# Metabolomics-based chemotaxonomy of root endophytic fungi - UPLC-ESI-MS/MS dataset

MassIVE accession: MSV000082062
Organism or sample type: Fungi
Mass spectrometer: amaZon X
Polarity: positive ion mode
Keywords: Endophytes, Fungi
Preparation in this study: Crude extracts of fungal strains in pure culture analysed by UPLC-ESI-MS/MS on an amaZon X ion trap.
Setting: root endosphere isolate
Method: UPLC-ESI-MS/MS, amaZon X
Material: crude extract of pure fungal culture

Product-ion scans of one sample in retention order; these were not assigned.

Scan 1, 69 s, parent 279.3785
Product m/z  Abundance (%)
109.098  11
119.122  17
121.083  25
122.101  12
123.139  15
125.164  8
135.119  13
145.001  9
148.995  24
151.142  8
161.119  10
167.142  19
173.135  11
175.021  11
177.035  21
180.029  9
181.061  12
187.129  16
195.036  13
204.984  8
207.108  26
208.115  99
209.073  26
215.171  13
219.005  100
219.777  8
220.019  13
233.924  10
235.059  10
237.977  11
243.079  18
247.209  9
259.069  21
260.088  12
261.154  28
272.116  9

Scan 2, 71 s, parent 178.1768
Product m/z  Abundance (%)
153.866  5
158.032  17
158.926  100
160.003  9

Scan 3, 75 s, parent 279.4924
Product m/z  Abundance (%)
109.116  9
121.083  26
123.101  9
131.115  13
135.030  15
145.037  19
149.064  45
151.179  13
161.095  11
163.143  7
173.114  23
177.174  20
179.210  9
180.120  16
181.017  14
191.122  32
205.016  18
208.082  59
209.097  18
219.045  100
219.936  21
220.988  8
234.065  8
237.995  12
238.178  9
245.113  8
247.098  15
250.917  18
252.048  9
258.980  8
259.884  8
260.131  10
260.937  8
261.134  35
262.160  13
273.306  11

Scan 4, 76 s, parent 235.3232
Product m/z  Abundance (%)
121.070  12
131.069  22
133.033  19
135.169  15
148.992  13
151.043  10
157.935  16
158.087  9
159.063  18
161.026  20
162.091  11
163.048  21
173.149  27
175.042  20
177.022  10
179.004  20
187.026  14
188.145  9
189.066  57
189.972  100
191.055  35
193.043  33
193.979  17
198.198  10
203.148  22
203.865  10
204.952  20
207.021  59
215.054  13
215.999  27
217.057  38
217.226  12
217.996  12
219.057  63
220.905  12
223.963  9

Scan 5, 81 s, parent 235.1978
Product m/z  Abundance (%)
119.019  14
131.019  19
135.116  18
149.058  19
156.928  16
157.921  30
159.092  19
163.039  17
163.959  15
165.069  15
173.016  17
173.184  13
174.099  19
175.068  45
185.131  23
188.074  14
189.099  88
189.929  71
191.056  45
191.979  28
193.042  20
197.143  25
202.855  13
204.991  48
205.874  13
206.994  100
215.077  16
215.268  13
215.854  31
217.088  82
217.948  15
219.033  78
233.017  21

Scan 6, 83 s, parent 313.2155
Product m/z  Abundance (%)
103.131  33
109.029  100
117.110  27
121.140  57
123.108  90
133.068  61
137.179  40
151.167  33
165.123  28
168.973  31
213.203  49
218.974  80
219.169  43
237.237  48
238.241  31
239.080  45
246.147  43
251.217  29
252.980  43
253.217  26
255.086  29
257.246  58
265.152  35
266.015  63
276.043  35
279.991  28
280.868  27
282.072  44
287.742  27
293.121  51
294.075  45
294.896  55
295.138  54
301.211  27
310.090  31

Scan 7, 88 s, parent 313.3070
Product m/z  Abundance (%)
123.066  100
151.109  40
155.084  19
165.136  37
167.029  40
172.081  53
211.209  29
219.950  21
225.981  33
238.976  19
249.076  18
253.092  38
257.237  68
271.034  27
276.961  26
285.274  25
286.053  21
293.231  43
294.059  32
295.111  51
296.206  50
296.844  20
303.272  27
306.897  24
307.983  25
310.892  21

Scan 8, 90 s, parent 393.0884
Product m/z  Abundance (%)
149.001  97
166.990  24
190.105  14
198.959  19
211.089  14
251.182  30
267.121  70
268.162  100
269.089  42
270.180  16
279.073  74
280.056  17
283.157  20
287.110  15
301.126  22
305.280  22
330.073  14
332.040  14
335.196  24
337.994  16
347.134  16
347.896  18
352.231  32
355.025  18
355.895  14
360.210  14
372.240  16
373.362  20
374.010  14
375.237  47
375.810  22
376.036  35
376.340  35
378.710  18
379.840  17
384.346  14

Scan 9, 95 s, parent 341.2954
Product m/z  Abundance (%)
111.109  25
117.067  31
123.137  30
177.119  40
229.209  26
249.115  27
249.928  27
263.186  30
267.303  25
285.280  39
285.992  25
287.055  30
294.814  39
295.863  33
304.744  79
305.177  53
307.992  59
312.145  29
313.091  44
319.866  39
320.182  23
321.189  37
322.105  55
323.100  100
323.281  29
324.091  48
325.741  26
326.000  27
330.898  40
333.709  28
339.330  45
339.658  32

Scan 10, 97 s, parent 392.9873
Product m/z  Abundance (%)
149.057  100
167.043  23
215.219  22
225.057  15
251.200  28
260.129  40
267.165  61
268.148  96
269.176  38
279.119  50
280.171  22
287.066  18
288.035  22
291.229  22
320.016  15
320.978  20
331.232  18
335.182  20
345.070  18
345.986  30
347.047  17
352.356  16
355.837  21
359.961  16
363.098  22
368.910  16
371.254  34
372.018  15
373.209  24
373.929  24
374.197  22
375.104  29
375.402  28
376.075  15
389.120  16
391.106  16

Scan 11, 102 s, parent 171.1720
Product m/z  Abundance (%)
131.898  58
140.937  91
151.166  78
156.022  100

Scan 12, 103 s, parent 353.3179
Product m/z  Abundance (%)
165.057  7
218.986  21
307.103  100
308.157  7
332.101  7
334.093  31
334.997  7
335.214  7
336.088  8
351.801  4

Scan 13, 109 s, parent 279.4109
Product m/z  Abundance (%)
107.088  16
109.150  32
121.074  30
131.104  16
133.066  12
135.087  34
149.146  31
151.095  21
163.030  15
167.023  25
169.179  14
173.077  18
173.991  14
177.132  33
181.051  22
191.053  14
204.836  20
205.116  25
207.056  19
208.088  100
209.078  31
218.982  80
219.968  72
229.991  13
234.043  22
235.169  26
238.152  15
243.243  24
249.077  14
250.069  25
250.870  12
252.163  14
259.101  26
260.085  28
261.014  31
261.245  19

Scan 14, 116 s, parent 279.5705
Product m/z  Abundance (%)
121.092  59
123.080  26
131.021  15
135.097  41
139.083  15
145.119  32
147.101  12
148.120  25
149.078  50
159.133  26
161.202  12
167.045  12
168.989  27
173.129  44
177.125  54
180.074  15
181.113  49
191.144  19
194.995  12
197.168  12
205.003  18
208.101  100
209.063  54
219.046  63
220.002  52
232.923  16
233.134  23
234.005  21
236.737  16
243.150  31
247.130  17
249.057  14
260.126  43
261.113  39
262.096  47
276.819  21

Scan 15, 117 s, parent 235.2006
Product m/z  Abundance (%)
119.118  13
122.959  17
131.092  18
131.928  19
153.952  19
157.122  11
157.986  27
159.088  57
161.050  10
166.990  11
173.168  17
175.067  11
179.096  16
189.094  99
189.985  64
191.042  53
192.111  16
193.068  24
194.928  21
199.097  15
202.946  11
204.925  19
205.160  11
207.009  89
208.190  15
212.055  10
214.221  10
215.010  56
216.177  14
217.102  100
219.010  87
220.113  22
233.030  16

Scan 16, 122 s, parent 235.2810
Product m/z  Abundance (%)
118.947  15
142.925  13
147.096  14
161.138  15
161.977  14
163.125  34
165.033  21
173.073  30
175.091  31
176.033  16
177.109  19
187.062  13
189.106  81
189.912  61
191.081  78
192.940  25
193.914  46
203.093  28
203.989  19
205.085  49
206.004  17
207.045  54
209.944  19
210.960  14
214.245  13
215.048  45
215.209  14
217.088  86
219.001  100
220.130  26
224.991  13

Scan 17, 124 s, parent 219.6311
Product m/z  Abundance (%)
106.053  29
121.084  61
129.091  48
155.150  42
160.989  43
163.084  33
176.928  100
178.022  34
182.965  41
191.042  65
197.246  50
201.009  42
201.216  30
202.944  85
204.896  27
205.977  32
209.165  46
217.872  38
218.077  39

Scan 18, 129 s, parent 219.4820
Product m/z  Abundance (%)
133.018  25
149.125  28
163.178  31
173.147  24
179.050  42
191.024  100
198.960  43
201.169  46
213.900  23
217.956  28

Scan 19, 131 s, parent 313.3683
Product m/z  Abundance (%)
109.150  12
111.053  10
137.123  13
171.041  17
173.124  16
179.058  14
191.081  20
195.925  12
203.928  14
229.248  12
237.025  11
239.114  14
241.123  13
253.157  23
254.008  13
256.001  14
257.151  26
271.210  14
276.320  19
276.964  10
277.195  12
277.979  14
280.152  18
284.116  11
289.717  11
293.085  12
294.036  11
295.102  100
303.167  10
306.303  14
313.368  12

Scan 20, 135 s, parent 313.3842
Product m/z  Abundance (%)
109.069  30
117.001  9
123.132  28
137.133  10
149.028  13
153.022  8
161.105  17
173.139  18
174.811  9
178.993  9
188.220  9
190.947  12
199.150  13
217.038  13
220.046  11
221.179  9
229.188  12
234.180  9
236.077  20
256.020  9
256.277  10
257.182  20
269.240  10
271.879  14
274.772  11
275.940  10
277.157  15
280.067  9
283.303  9
284.122  9
289.756  12
293.988  24
294.231  11
295.131  100
295.977  15
310.940  11

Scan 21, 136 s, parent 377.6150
Product m/z  Abundance (%)
157.052  23
159.125  42
171.112  39
177.116  9
185.143  14
195.104  22
197.207  11
210.127  14
211.022  12
223.069  16
249.080  14
250.041  10
251.143  100
252.131  29
253.189  13
287.959  9
293.184  25
332.096  15
335.051  20
335.866  11
338.973  13
340.037  16
353.951  14
358.036  32
358.254  12
358.872  28
359.200  19
359.674  11
359.994  21
361.227  18
362.271  19
363.084  11
363.332  12
365.837  10
367.159  10
374.314  14

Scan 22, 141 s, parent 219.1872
Product m/z  Abundance (%)
132.147  50
133.053  59
140.974  47
157.115  42
159.084  44
170.897  88
172.966  68
175.119  42
183.069  40
190.936  100
192.236  83
199.047  92
201.028  47
209.116  50

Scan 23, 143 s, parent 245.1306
Product m/z  Abundance (%)
111.928  21
120.119  83
122.900  22
123.113  42
130.990  26
133.045  21
134.995  91
136.083  39
164.014  32
164.898  37
171.050  28
173.149  36
180.899  21
184.089  22
184.964  27
186.202  100
187.188  26
199.126  37
199.924  30
201.130  33
205.986  28
207.051  25
208.156  21
209.099  26
215.061  42
216.132  21
217.060  81
221.853  67
224.948  54
226.000  37
226.943  58
228.233  22

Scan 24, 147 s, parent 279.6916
Product m/z  Abundance (%)
131.078  12
132.103  11
135.080  16
149.054  37
154.035  20
168.032  14
169.111  13
173.197  17
177.202  15
179.102  13
180.046  28
181.017  18
183.040  13
191.062  37
195.188  11
204.923  31
205.101  19
208.085  90
208.927  20
219.059  100
220.072  85
220.897  12
223.171  11
224.930  10
226.774  10
233.027  25
237.135  22
243.203  12
247.997  18
251.083  16
260.050  17
260.991  33
263.216  30
264.109  40
277.859  14

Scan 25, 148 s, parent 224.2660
Product m/z  Abundance (%)
103.991  9
114.053  7
119.119  20
121.959  8
123.107  16
126.991  13
161.928  10
163.093  11
165.069  40
177.801  11
178.056  100
179.009  9
181.018  35
183.811  8
191.053  9
194.000  19
198.053  15
204.084  12
205.078  30
214.178  12
217.991  13

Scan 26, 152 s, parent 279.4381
Product m/z  Abundance (%)
121.129  18
131.102  16
135.089  21
137.114  29
149.154  32
151.064  16
165.094  14
166.985  19
177.084  23
180.037  30
181.064  14
191.043  25
207.078  30
208.085  81
209.085  32
219.013  100
220.027  27
233.125  13
234.038  16
235.126  11
236.145  14
239.922  15
243.071  18
243.273  10
243.969  10
259.192  12
259.987  16
260.973  12
261.245  22
261.884  14
263.057  12
265.078  13
266.084  17
267.709  13
276.811  10
277.826  11

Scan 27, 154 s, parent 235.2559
Product m/z  Abundance (%)
122.057  11
129.960  12
135.046  15
135.927  25
148.139  14
149.050  20
156.063  12
159.117  44
160.056  15
161.031  18
168.053  15
173.013  26
175.069  27
176.114  16
179.182  11
187.220  19
189.097  100
189.930  93
191.103  52
191.934  13
193.065  21
205.008  25
206.935  50
207.149  36
210.032  12
214.971  50
215.120  17
217.107  60
218.986  65
221.071  16
231.210  13
232.928  12

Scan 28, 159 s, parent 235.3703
Product m/z  Abundance (%)
110.115  12
113.990  19
117.110  13
121.878  14
132.115  16
147.836  19
149.069  19
159.132  15
162.001  35
165.040  20
173.054  59
175.058  35
176.152  19
177.092  16
185.011  14
187.899  20
189.113  73
189.947  96
191.067  35
192.118  41
193.038  37
193.902  13
197.898  13
199.046  20
205.053  57
206.992  64
215.072  100
216.125  25
217.074  78
219.012  84
220.006  54

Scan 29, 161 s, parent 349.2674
Product m/z  Abundance (%)
151.145  19
173.049  18
218.986  100
229.003  21
235.982  41
239.778  20
240.995  25
241.928  17
269.032  26
285.006  32
301.961  27
303.771  45
307.108  21
311.832  33
312.810  20
319.314  41
320.013  17
329.174  67
330.154  71
330.944  28
331.180  24
331.839  48
332.265  32
332.841  16
333.037  32
334.018  23
346.169  17
347.360  21

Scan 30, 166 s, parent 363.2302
Product m/z  Abundance (%)
151.047  20
195.042  65
217.158  22
224.147  25
247.015  20
251.136  43
263.044  34
299.044  30
303.012  34
306.304  21
307.013  39
316.003  22
317.022  41
319.094  29
325.133  22
325.935  32
327.010  28
335.965  20
342.376  18
343.046  59
343.266  100
343.897  42
344.262  27
345.037  74
346.004  27
346.400  19
353.959  27
355.960  20
356.231  25

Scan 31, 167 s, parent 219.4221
Product m/z  Abundance (%)
121.056  23
123.084  31
135.099  39
156.959  25
161.211  26
189.084  44
190.147  23
191.095  38
194.990  22
201.064  100
202.985  21
203.873  21
209.899  29
210.860  29

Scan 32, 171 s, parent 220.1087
Product m/z  Abundance (%)
107.134  13
132.918  23
133.055  12
141.991  17
161.103  100
188.900  14
189.991  21
191.109  61
199.998  15
200.945  14
202.070  98
203.004  27
208.900  14

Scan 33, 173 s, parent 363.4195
Product m/z  Abundance (%)
148.000  24
152.014  39
185.149  24
187.011  25
203.128  37
235.115  25
249.035  33
251.184  44
263.017  28
264.107  25
270.975  26
271.970  42
272.995  34
303.222  28
305.320  36
305.997  31
314.957  26
317.062  32
318.878  38
319.070  27
323.742  37
326.029  56
326.899  36
334.005  24
335.023  24
335.276  30
340.021  26
340.417  33
343.822  46
344.168  30
345.140  100
350.959  29

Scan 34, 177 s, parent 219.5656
Product m/z  Abundance (%)
139.115  30
149.141  63
168.053  32
177.928  30
178.959  29
189.022  31
190.075  34
190.830  50
191.078  46
201.108  100
201.866  29

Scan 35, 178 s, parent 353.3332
Product m/z  Abundance (%)
219.032  27
220.165  16
307.091  100
308.144  8
334.151  17

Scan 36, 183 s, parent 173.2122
Product m/z  Abundance (%)
130.946  75
135.020  28
141.053  100
149.021  16

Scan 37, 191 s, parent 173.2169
Product m/z  Abundance (%)
111.153  37
128.021  11
129.957  8
141.072  23
143.146  12
144.896  20
148.988  14
150.084  4
153.051  100
154.928  16

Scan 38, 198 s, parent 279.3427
Product m/z  Abundance (%)
105.032  12
109.141  10
123.077  32
131.093  12
135.152  16
137.064  37
145.159  31
149.081  36
159.113  18
162.998  24
177.078  48
180.037  13
181.100  27
191.056  47
202.161  12
207.036  12
208.077  86
209.040  18
219.054  100
219.994  11
231.072  15
233.059  23
234.069  18
235.037  16
239.007  10
240.975  14
242.079  11
243.170  11
245.291  14
247.865  10
259.121  27
260.038  27
261.162  26
262.055  13
263.048  19
269.176  18

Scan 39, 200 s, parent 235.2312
Product m/z  Abundance (%)
121.024  23
150.959  12
157.871  28
158.966  29
159.146  21
163.088  17
173.043  29
177.159  21
179.112  16
187.023  20
187.868  17
189.076  65
189.901  75
190.967  30
191.179  15
191.891  19
193.028  34
197.005  19
202.976  13
206.947  47
207.087  16
215.129  37
216.089  22
217.033  100
217.917  12
218.978  63
220.004  12

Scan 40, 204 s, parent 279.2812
Product m/z  Abundance (%)
105.127  12
121.066  21
123.021  22
131.125  13
135.118  14
136.989  15
145.098  13
149.094  30
154.983  13
159.045  15
177.122  52
179.091  13
181.110  15
182.062  12
184.018  15
187.025  16
191.113  21
207.059  32
208.117  94
209.068  26
218.995  100
219.991  42
232.972  15
234.051  13
237.225  13
239.094  15
240.259  17
243.183  36
245.931  14
248.014  25
255.722  12
259.060  53
260.070  15
261.047  29
261.201  15
263.858  12
